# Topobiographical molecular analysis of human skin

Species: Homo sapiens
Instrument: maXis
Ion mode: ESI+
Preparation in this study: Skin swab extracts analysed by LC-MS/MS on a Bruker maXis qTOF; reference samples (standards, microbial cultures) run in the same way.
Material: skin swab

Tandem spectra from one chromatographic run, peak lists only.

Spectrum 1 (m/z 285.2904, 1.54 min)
s [above 40% of base peak] at m/z 103.076 109.101 111.081 117.091 135.114 149.132 173.154 201.183 243.230.
m [10-40%] at m/z 97.064 97.101 107.085 111.116 121.102 122.104 125.097 131.108 139.113 150.136 153.128 159.139 163.150 181.160 215.202 223.199 244.231 247.246 265.252.

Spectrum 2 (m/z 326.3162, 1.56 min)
s [above 40% of base peak] at m/z 285.279.
m [10-40%] at m/z 267.268 286.281 303.288.
w [below 10%] at m/z 95.086 109.101 111.117 123.117 215.196 229.215 304.295.

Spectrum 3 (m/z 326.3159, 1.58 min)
s [above 40% of base peak] at m/z 285.280.
m [10-40%] at m/z 267.269 286.282 303.287.
w [below 10%] at m/z 95.086 97.102 107.087 109.100 123.117 137.136 151.144 153.127 159.137 160.141 181.160 215.199 249.261 265.254 268.269 287.283 304.291.

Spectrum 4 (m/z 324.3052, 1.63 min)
s [above 40% of base peak] at m/z 285.279.
m [10-40%] at m/z 267.269 286.281 303.289.
w [below 10%] at m/z 103.073 109.101 163.150 249.260 265.257 283.257 318.317.

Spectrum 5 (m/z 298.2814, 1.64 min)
s [above 40% of base peak] at m/z 257.247.
m [10-40%] at m/z 239.237 258.250 275.258.
w [below 10%] at m/z 95.083 103.074 109.102 117.091 125.133 157.127 173.154 221.223 240.239 259.255 276.261.

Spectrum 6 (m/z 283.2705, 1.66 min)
s [above 40% of base peak] at m/z 103.075 107.086 109.098 117.091 139.110 149.129 157.124 163.147 171.138 201.185 243.234 247.243.
m [10-40%] at m/z 89.060 94.072 97.102 99.082 111.081 115.074 135.116 146.126 153.125 163.068 167.147 187.169 208.892 261.237 265.254 279.229.

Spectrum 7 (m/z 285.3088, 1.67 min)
s [above 40% of base peak] at m/z 97.066 103.077 109.098 115.083 117.092 121.101 123.123 125.094 125.131 126.137 159.143 163.148 167.141 173.151 177.159 187.208 191.176 201.184 205.196 215.200 219.192 229.216 266.030.
m [10-40%] at m/z 111.120 144.105 157.123 233.217 265.251.

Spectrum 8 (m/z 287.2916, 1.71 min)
s [above 40% of base peak] at m/z 285.280.
m [10-40%] at m/z 103.076 125.096 135.117 173.156 233.208.
w [below 10%] at m/z 89.062 95.087 104.083 109.099 111.080 117.090 121.099 122.104 137.136 151.150 153.126 159.137 163.149 171.140 181.150 187.168 191.179 201.185 215.204 229.215 258.164 267.257.

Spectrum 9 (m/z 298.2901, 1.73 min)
s [above 40% of base peak] at m/z 257.247.
m [10-40%] at m/z 239.237 258.250 275.259 276.260.
w [below 10%] at m/z 95.084 103.073 117.089 131.107 151.147 165.166 221.226 240.237.

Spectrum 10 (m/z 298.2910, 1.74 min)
s [above 40% of base peak] at m/z 257.247.
m [10-40%] at m/z 109.098 239.236 258.251 275.256 276.260.
w [below 10%] at m/z 95.085 97.102 101.063 103.075 111.117 123.114 155.179 171.216 221.227 240.242 255.242 289.270.

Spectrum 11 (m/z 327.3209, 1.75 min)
s [above 40% of base peak] at m/z 285.278.
m [10-40%] at m/z 267.266 286.282 303.288.
w [below 10%] at m/z 109.101 111.118 123.116 137.130 139.110 201.188 215.200 229.215 249.258 268.270 287.287 304.289.

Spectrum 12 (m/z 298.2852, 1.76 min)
s [above 40% of base peak] at m/z 257.247.
m [10-40%] at m/z 239.236 258.250 275.258.
w [below 10%] at m/z 103.075 109.101 117.091 221.226 276.265.
